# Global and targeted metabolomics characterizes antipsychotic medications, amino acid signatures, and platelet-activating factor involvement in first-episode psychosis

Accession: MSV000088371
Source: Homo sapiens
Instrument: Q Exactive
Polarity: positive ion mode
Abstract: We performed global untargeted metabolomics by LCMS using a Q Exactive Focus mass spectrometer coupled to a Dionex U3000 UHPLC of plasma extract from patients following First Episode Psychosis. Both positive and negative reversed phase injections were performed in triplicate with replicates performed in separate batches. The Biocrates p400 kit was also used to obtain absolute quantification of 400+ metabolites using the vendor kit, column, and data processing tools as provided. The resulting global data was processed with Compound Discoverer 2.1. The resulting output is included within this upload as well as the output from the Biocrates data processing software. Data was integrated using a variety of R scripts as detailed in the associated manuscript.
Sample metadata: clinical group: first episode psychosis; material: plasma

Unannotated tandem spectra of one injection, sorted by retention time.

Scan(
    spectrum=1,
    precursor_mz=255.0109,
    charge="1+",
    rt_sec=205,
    mzs=[51.023,53.039,56.965,57.070,69.070,73.991,91.922,95.049,141.001,214.089,231.995,250.005,251.009],
    intensities=[4.0,3.4,100.0,3.4,3.0,9.7,3.0,4.2,5.1,3.9,29.3,42.8,4.7]
)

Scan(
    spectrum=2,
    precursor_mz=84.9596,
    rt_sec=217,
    mzs=[53.003,56.965,71.952,84.960],
    intensities=[3.8,100.0,19.0,20.9]
)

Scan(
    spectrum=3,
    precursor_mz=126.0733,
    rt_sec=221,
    mzs=[56.965,71.952,75.026,84.960,93.037,102.970,120.981,126.073],
    intensities=[100.0,9.0,2.4,72.9,22.3,22.2,13.4,2.2]
)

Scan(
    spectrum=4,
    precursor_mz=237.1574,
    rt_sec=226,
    mzs=[55.935,56.965,73.992,74.975,86.096,168.844,231.995],
    intensities=[8.2,100.0,8.7,8.9,27.4,8.2,29.9]
)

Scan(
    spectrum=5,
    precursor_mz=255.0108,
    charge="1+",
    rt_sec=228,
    mzs=[51.023,56.911,56.965,69.948,73.991,74.975,95.049,141.001,145.978,158.027,162.818,184.029,231.995,250.006,251.009],
    intensities=[14.0,2.6,100.0,2.7,12.1,4.4,3.4,4.2,3.5,3.7,3.1,2.9,38.0,35.9,4.8]
)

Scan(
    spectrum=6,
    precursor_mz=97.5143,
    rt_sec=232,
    mzs=[55.935,56.965,72.937,87.004,90.948],
    intensities=[59.4,100.0,48.2,5.1,21.7]
)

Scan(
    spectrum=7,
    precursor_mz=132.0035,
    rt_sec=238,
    mzs=[55.935,56.965,65.939,71.930,72.937,78.997,80.081,86.096,90.903,90.948,97.008,99.003,101.864,108.958,122.019,125.961],
    intensities=[79.1,24.4,5.5,14.1,100.0,6.3,5.9,58.7,7.8,53.5,88.5,32.3,7.0,13.5,49.1,8.8]
)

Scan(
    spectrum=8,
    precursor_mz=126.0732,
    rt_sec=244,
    mzs=[56.965,71.952,75.026,84.960,93.037,102.970,120.981,126.073],
    intensities=[100.0,10.5,4.9,75.8,28.0,23.4,9.4,2.9]
)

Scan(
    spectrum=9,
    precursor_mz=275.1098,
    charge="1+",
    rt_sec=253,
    mzs=[56.965,61.040,100.998,107.966,275.110],
    intensities=[16.3,10.6,4.0,4.4,100.0]
)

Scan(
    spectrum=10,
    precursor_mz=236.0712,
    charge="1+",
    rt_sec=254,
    mzs=[55.935,56.965,73.991,208.095,236.071],
    intensities=[7.6,100.0,7.0,9.1,13.1]
)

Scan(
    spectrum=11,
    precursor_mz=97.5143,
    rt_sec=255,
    mzs=[55.935,56.943,56.965,72.937,90.948],
    intensities=[45.4,2.2,100.0,41.9,16.5]
)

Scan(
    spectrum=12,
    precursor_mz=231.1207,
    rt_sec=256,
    mzs=[56.965,57.073,84.959,91.923,226.798,231.120],
    intensities=[64.6,5.4,9.1,10.3,8.1,100.0]
)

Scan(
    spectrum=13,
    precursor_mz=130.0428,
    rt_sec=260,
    mzs=[51.062,53.002,55.935,56.965,57.070,60.958,71.929,72.937,78.997,88.952,90.948,95.956,97.008,107.951,110.074,120.024,125.961,128.024],
    intensities=[2.4,15.0,44.4,7.8,6.5,12.7,21.0,23.9,4.4,5.5,13.5,3.2,100.0,3.3,3.0,12.5,13.1,2.9]
)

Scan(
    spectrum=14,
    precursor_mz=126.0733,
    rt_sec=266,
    mzs=[56.965,71.952,75.026,79.021,84.960,93.037,102.970,120.981,126.073],
    intensities=[100.0,10.4,4.2,2.6,71.2,29.3,25.2,15.3,2.2]
)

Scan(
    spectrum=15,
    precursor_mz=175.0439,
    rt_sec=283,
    mzs=[50.015,51.023,55.935,56.965,57.070,58.065,74.976,84.960,91.923,97.008,119.001,125.003,175.044],
    intensities=[2.5,2.5,20.7,100.0,10.2,3.4,2.4,2.1,3.3,18.9,2.5,8.7,8.2]
)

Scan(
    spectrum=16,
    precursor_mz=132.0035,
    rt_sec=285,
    mzs=[50.016,53.003,55.018,55.055,55.935,56.965,57.935,58.065,59.931,62.929,65.039,69.070,71.929,72.937,78.997,86.096,88.022,90.903,90.948,93.037,97.008,99.003,107.950,108.958,113.964,122.019,125.961,126.924],
    intensities=[2.2,5.0,2.1,2.2,59.9,45.3,4.4,3.9,3.9,6.5,4.3,4.9,11.7,25.5,7.7,35.6,16.6,6.6,64.3,7.7,100.0,35.7,4.4,53.1,13.4,60.1,11.7,2.0]
)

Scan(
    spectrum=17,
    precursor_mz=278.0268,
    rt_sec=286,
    mzs=[56.965,73.992,101.932,186.809,231.994,236.072,250.005,255.012],
    intensities=[100.0,6.5,5.7,4.9,41.5,21.7,43.3,6.2]
)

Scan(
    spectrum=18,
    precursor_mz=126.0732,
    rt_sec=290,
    mzs=[56.965,71.952,75.026,79.021,80.049,84.960,93.037,102.970,120.981,126.073],
    intensities=[100.0,9.2,3.0,2.4,3.7,73.8,32.4,26.6,13.2,2.5]
)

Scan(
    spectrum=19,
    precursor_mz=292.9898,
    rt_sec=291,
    mzs=[55.935,56.050,56.965,60.045,71.952,74.060,83.976,86.060,101.986,114.055,119.997,132.065,160.060,178.017,180.033,196.028,198.044,206.013,208.027,224.023,242.034,269.976,270.983,287.985,288.988],
    intensities=[7.5,4.8,100.0,2.1,2.2,3.9,2.7,4.7,3.2,2.2,2.6,8.3,18.0,12.7,10.4,23.9,18.4,2.7,4.3,18.2,5.3,2.8,4.0,35.6,3.8]
)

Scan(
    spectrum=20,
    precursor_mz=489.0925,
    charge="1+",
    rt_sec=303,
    mzs=[62.982,187.073,302.909,409.819,421.105,422.109,444.532,489.089],
    intensities=[4.9,2.1,2.7,2.5,100.0,11.5,2.6,16.6]
)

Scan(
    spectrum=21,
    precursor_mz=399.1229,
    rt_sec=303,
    mzs=[64.947,64.999,341.119,363.936,399.124],
    intensities=[5.4,6.5,49.6,7.7,100.0]
)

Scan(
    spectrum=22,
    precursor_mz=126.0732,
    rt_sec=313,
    mzs=[56.965,71.952,75.026,79.021,84.960,93.037,102.970,120.981,126.073],
    intensities=[100.0,9.7,4.9,5.7,74.7,47.8,25.7,10.4,3.7]
)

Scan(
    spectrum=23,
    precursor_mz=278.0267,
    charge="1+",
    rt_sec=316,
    mzs=[50.990,56.965,73.991,231.995,236.071,250.005,255.012],
    intensities=[3.9,100.0,5.8,32.3,20.8,54.2,4.3]
)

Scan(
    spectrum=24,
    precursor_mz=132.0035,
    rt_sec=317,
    mzs=[51.959,53.003,55.935,56.965,68.891,71.929,72.937,81.114,86.096,88.021,90.903,90.948,91.924,93.037,97.008,99.003,108.958,113.964,122.019,125.960,128.867],
    intensities=[3.9,7.4,54.8,44.5,5.2,6.9,61.6,4.6,12.1,6.0,10.0,41.8,20.0,5.4,100.0,31.4,8.6,7.1,53.6,5.1,4.9]
)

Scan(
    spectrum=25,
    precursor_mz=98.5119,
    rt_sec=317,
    mzs=[55.935,56.965,72.937,91.922],
    intensities=[33.3,100.0,38.6,10.6]
)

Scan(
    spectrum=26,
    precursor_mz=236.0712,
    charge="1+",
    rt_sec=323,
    mzs=[56.965,73.991,231.995,236.070],
    intensities=[100.0,5.7,31.8,8.0]
)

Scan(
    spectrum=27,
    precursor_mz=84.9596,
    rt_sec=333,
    mzs=[52.908,53.003,56.965,71.952,84.960],
    intensities=[2.8,5.2,100.0,14.5,26.0]
)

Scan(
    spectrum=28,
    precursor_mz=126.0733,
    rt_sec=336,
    mzs=[56.965,71.952,75.026,79.021,84.960,93.037,102.970,120.981,126.073],
    intensities=[100.0,11.6,5.6,5.3,76.2,53.4,27.5,12.0,4.7]
)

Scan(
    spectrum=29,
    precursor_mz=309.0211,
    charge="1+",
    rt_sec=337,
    mzs=[56.965,165.994,181.017,183.033,184.004,199.028,200.031,201.043,202.015,217.038,244.979,262.990,280.971,281.000,286.006,304.017],
    intensities=[100.0,3.1,23.2,10.5,25.6,83.6,3.0,12.0,7.4,16.4,6.9,43.3,3.2,57.1,17.7,13.3]
)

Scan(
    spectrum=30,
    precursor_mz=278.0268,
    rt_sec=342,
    mzs=[51.023,56.965,120.081,231.995,236.072,250.005,255.011],
    intensities=[3.6,100.0,17.1,47.1,13.9,44.0,4.0]
)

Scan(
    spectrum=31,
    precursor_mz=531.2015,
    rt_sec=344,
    mzs=[59.019,59.022,62.982,91.922,103.039,229.140,473.196,520.125,528.109,531.203],
    intensities=[1.8,3.7,2.6,8.3,12.1,2.8,3.5,2.5,2.4,100.0]
)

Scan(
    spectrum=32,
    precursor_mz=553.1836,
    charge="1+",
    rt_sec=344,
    mzs=[62.899,62.982,75.898,103.984,118.971,123.152,147.002,175.114,270.073,453.106,553.186],
    intensities=[3.0,15.1,2.7,4.5,4.3,2.7,3.1,3.2,2.9,3.1,100.0]
)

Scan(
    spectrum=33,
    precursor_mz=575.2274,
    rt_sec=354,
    mzs=[62.982,63.914,85.982,103.039,118.971,166.198,199.224,424.875,575.228],
    intensities=[12.7,2.9,2.5,10.7,2.8,2.4,2.4,3.2,100.0]
)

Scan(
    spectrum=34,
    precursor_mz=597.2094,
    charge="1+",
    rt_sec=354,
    mzs=[61.026,61.974,62.982,77.969,90.987,91.925,103.984,107.008,118.972,146.023,147.003,162.962,162.998,191.029,207.025,246.169,379.347,597.210],
    intensities=[1.4,5.6,19.5,3.5,1.5,3.2,10.3,2.1,23.7,1.6,2.2,1.4,2.8,3.1,2.5,1.6,1.8,100.0]
)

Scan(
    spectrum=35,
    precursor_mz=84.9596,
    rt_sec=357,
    mzs=[53.003,55.018,56.965,71.952,84.960],
    intensities=[5.5,3.3,100.0,12.2,19.1]
)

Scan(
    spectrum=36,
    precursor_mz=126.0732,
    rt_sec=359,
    mzs=[56.965,71.952,75.026,79.021,84.960,93.037,102.970,120.981,126.073],
    intensities=[100.0,12.5,9.6,6.3,79.4,63.2,22.9,10.1,3.6]
)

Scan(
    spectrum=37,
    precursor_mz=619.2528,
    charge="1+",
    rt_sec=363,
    mzs=[86.076,91.923,103.038,118.971,145.127,378.730,385.812,511.203,588.132,619.255],
    intensities=[4.8,26.6,6.8,5.8,5.6,5.9,6.3,6.0,6.4,100.0]
)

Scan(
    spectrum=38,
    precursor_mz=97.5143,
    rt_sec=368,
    mzs=[55.935,56.965,72.937,74.975,90.948],
    intensities=[21.2,100.0,17.1,2.1,8.0]
)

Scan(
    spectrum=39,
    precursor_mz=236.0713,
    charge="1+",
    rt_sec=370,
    mzs=[56.965,61.958,63.005,66.995,73.991,75.881,82.881,91.924,117.971,125.883,231.995,236.071],
    intensities=[100.0,4.9,4.5,4.3,8.1,5.7,5.8,5.7,4.9,5.3,43.4,12.4]
)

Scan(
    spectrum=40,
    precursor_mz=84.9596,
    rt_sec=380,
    mzs=[53.003,56.965,71.952,84.960],
    intensities=[4.6,100.0,17.5,25.6]
)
